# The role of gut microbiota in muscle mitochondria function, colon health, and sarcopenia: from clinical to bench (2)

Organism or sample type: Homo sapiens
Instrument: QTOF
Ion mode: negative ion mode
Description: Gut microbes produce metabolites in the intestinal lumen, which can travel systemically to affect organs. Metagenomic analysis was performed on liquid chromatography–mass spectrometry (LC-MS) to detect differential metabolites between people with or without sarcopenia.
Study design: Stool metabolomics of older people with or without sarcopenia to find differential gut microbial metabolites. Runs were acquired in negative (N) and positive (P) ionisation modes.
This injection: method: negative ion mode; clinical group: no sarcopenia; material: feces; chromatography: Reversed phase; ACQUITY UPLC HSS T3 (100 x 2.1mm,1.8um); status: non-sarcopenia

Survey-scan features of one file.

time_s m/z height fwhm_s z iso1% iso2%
323 381.228 3.7e2 2 - - -
324 466.264 1.1e3 4 - - -
324 403.269 4.5e2 3 - - -
325 439.243 8.7e2 4 - - -
325 251.092 7.2e2 3 - - -
325 343.212 6.5e2 3 - - -
325 463.290 5.1e2 3 - - -
325 615.221 3.3e2 4 - - -
325 119.037 2.7e2 4 - - -
325 331.121 1.1e3 4 - - -
325 594.289 8.0e2 4 - - -
325 567.270 4.5e2 7 - - -
325 238.078 3.6e2 2 - - -
325 567.296 3.3e2 6 - - -
326 296.078 4.7e2 3 - - -
326 610.238 3.2e2 4 - - -
326 363.941 2.9e2 4 - - -
326 329.233 2.8e2 4 - - -
326 591.225 6.2e2 3 - - -
326 222.843 4.1e2 4 - - -
327 416.227 5.3e2 3 - - -
327 222.831 4.1e2 22 - - -
327 241.144 4.1e2 77 - - -
327 198.808 3.1e2 2 - - -
328 578.295 1.4e3 3 1 33 -
328 551.276 9.0e2 3 - - -
328 738.296 7.7e2 3 - - -
328 553.278 3.4e2 2 - - -
328 296.116 1.2e3 4 - - -
328 385.168 1.0e3 4 - - -
329 225.113 1.4e3 4 - - -
329 476.082 1.1e3 3 - - -
329 514.054 9.8e2 2 - - -
329 512.058 8.6e2 3 - - -
329 478.080 6.6e2 2 - - -
329 379.212 6.4e2 3 - - -
329 436.194 6.1e2 2 - - -
329 551.193 4.6e2 3 - - -
329 680.233 4.0e2 2 - - -
329 409.177 3.7e2 4 - - -
329 595.759 5.3e2 2 - - -
329 173.013 4.3e2 41 - - -
330 405.264 1.2e3 6 1 31 -
330 441.241 4.9e2 5 - - -
330 181.123 4.8e2 5 - - -
330 431.902 1.1e3 3 - - -
330 459.274 4.6e2 2 - - -
330 245.895 2.9e2 11 - - -
331 433.898 1.0e3 3 - - -
331 153.129 4.0e2 2 - - -
331 194.956 3.0e2 10 - - -
331 110.984 2.6e2 3 - - -
331 165.020 8.2e2 3 - - -
332 211.946 4.6e2 2 - - -
332 545.276 3.1e2 2 - - -
332 587.323 3.8e2 3 - - -
333 673.286 7.3e2 3 - - -
333 405.155 5.0e2 3 - - -
333 138.019 3.2e2 3 - - -
333 249.977 3.2e2 9 - - -
333 482.092 4.7e2 3 - - -
334 473.181 6.4e2 4 - - -
334 642.179 4.8e2 2 - - -
334 637.265 4.3e2 2 - - -
334 349.201 4.1e2 2 - - -
334 329.140 3.8e2 2 - - -
334 551.276 3.6e2 2 - - -
334 599.318 3.2e2 2 - - -
334 467.225 1.4e3 3 - - -
334 438.210 1.2e3 4 - - -
334 678.156 1.1e3 3 1 42 95
334 411.190 9.8e2 3 - - -
334 1035.636 8.2e2 2 1 60 -
334 444.118 7.1e2 3 - - -
334 518.068 6.5e2 3 - - -
334 435.235 6.4e2 3 - - -
334 631.307 5.8e2 3 - - -
334 575.273 5.3e2 3 - - -
334 617.239 4.6e2 3 - - -
334 406.145 4.6e2 2 - - -
334 576.277 4.1e2 4 - - -
334 363.941 3.6e2 9 - - -
334 526.254 3.5e2 4 - - -
334 527.263 3.3e2 5 - - -
335 602.293 9.0e2 3 - - -
335 451.200 7.4e2 3 - - -
335 651.246 4.9e2 3 - - -
335 682.150 3.5e2 2 - - -
335 115.040 3.3e2 2 - - -
335 276.160 1.3e3 3 - - -
335 429.194 1.2e3 3 - - -
335 317.122 6.1e2 3 - - -
335 312.137 5.9e2 2 - - -
335 437.001 5.3e2 2 - - -
335 401.025 4.9e2 2 - - -
335 438.998 4.5e2 2 - - -
336 367.212 7.6e2 4 - - -
336 303.107 6.8e2 3 - - -
336 585.307 5.3e2 11 - - -
336 539.231 3.9e2 5 - - -
336 224.061 3.8e2 8 - - -
337 127.113 9.1e2 35 - - -
337 355.247 8.7e2 2 - - -
337 513.285 6.1e2 6 - - -
337 201.149 3.2e2 3 - - -
337 215.129 1.0e3 3 - - -
337 119.947 3.9e2 16 - - -
337 615.223 3.0e2 3 - - -
338 501.320 6.0e2 3 - - -
338 172.994 1.1e3 4 - - -
338 254.949 3.3e2 8 - - -
338 253.827 3.0e2 2 - - -
339 645.290 4.1e2 2 - - -
339 103.977 3.4e2 17 - - -
339 403.268 9.3e2 6 - - -
339 600.278 5.4e2 2 - - -
339 491.183 4.1e2 2 - - -
339 579.261 3.3e2 4 - - -
340 676.140 7.1e2 3 - - -
340 678.138 7.0e2 3 - - -
340 570.362 4.7e2 2 - - -
340 327.217 4.1e2 8 - - -
340 518.201 3.6e2 2 - - -
340 290.135 1.1e3 4 - - -
340 381.191 8.0e2 5 - - -
340 881.453 5.5e2 3 - - -
340 206.974 3.3e2 5 - - -
340 520.910 3.2e2 6 - - -
340 423.274 3.1e2 2 - - -
341 569.313 1.3e3 6 1 46 -
341 643.273 4.9e2 2 - - -
341 203.832 7.3e2 24 - - -
342 253.827 3.6e2 2 - - -
342 194.956 3.6e2 8 - - -
343 269.175 8.3e2 4 - - -
344 567.297 9.4e2 9 - - -
344 187.096 3.7e2 4 - - -
344 541.245 4.7e2 13 - - -
344 268.954 3.4e2 13 - - -
344 498.110 2.7e2 3 - - -
345 364.940 1.1e3 3 - - -
345 366.937 7.7e2 3 - - -
345 454.207 6.4e2 8 - - -
345 218.079 5.6e2 5 - - -
345 443.256 4.8e2 4 - - -
345 160.110 4.5e2 2 - - -
345 116.051 4.4e2 2 - - -
345 539.231 2.7e2 2 - - -
345 445.189 1.2e3 4 - - -
345 177.845 4.1e2 23 - - -
345 224.061 2.7e2 3 - - -
345 311.998 2.6e2 4 - - -
346 529.280 7.5e2 5 - - -
346 575.320 5.4e2 3 - - -
346 363.941 3.3e2 4 - - -
346 443.173 6.9e2 4 - - -
346 331.248 4.2e2 2 - - -
346 283.118 4.1e2 2 - - -
346 568.301 3.9e2 6 - - -
346 179.841 3.8e2 17 - - -
346 513.285 2.8e2 3 - - -
347 224.826 3.9e2 14 - - -
347 597.269 1.4e3 4 1 31 -
347 222.830 3.8e2 11 - - -
347 243.160 3.6e2 16 - - -
348 129.092 1.1e3 33 - - -
348 249.110 4.9e2 3 - - -
348 351.066 3.6e2 2 - - -
348 403.016 3.6e2 2 - - -
348 351.992 6.6e2 4 - - -
348 236.036 6.1e2 8 - - -
348 353.990 3.4e2 3 - - -
348 579.260 3.3e2 3 - - -
349 681.266 1.0e3 3 - - -
349 743.257 5.6e2 2 - - -
349 683.263 4.9e2 2 - - -
349 522.306 4.7e2 2 - - -
349 194.956 3.3e2 5 - - -
349 465.284 5.0e2 2 - - -
349 520.909 2.4e2 5 - - -
350 539.229 4.0e2 4 - - -
350 706.270 4.9e2 2 - - -
350 383.152 4.4e2 3 - - -
350 169.123 2.6e2 4 - - -
351 258.819 4.6e2 62 - - -
351 333.089 4.4e2 2 - - -
351 297.114 7.8e2 3 - - -
351 422.181 4.5e2 8 - - -
352 573.306 1.1e3 3 - - -
352 589.233 6.9e2 3 - - -
352 371.188 3.8e2 4 - - -
352 609.280 3.4e2 2 - - -
352 470.274 6.0e2 4 - - -
352 568.107 4.6e2 2 - - -
352 551.394 3.9e2 2 - - -
352 363.941 3.5e2 4 - - -
353 566.104 3.9e2 2 - - -
353 229.144 3.8e2 7 - - -
353 553.293 7.4e2 4 - - -
353 138.020 4.0e2 3 - - -
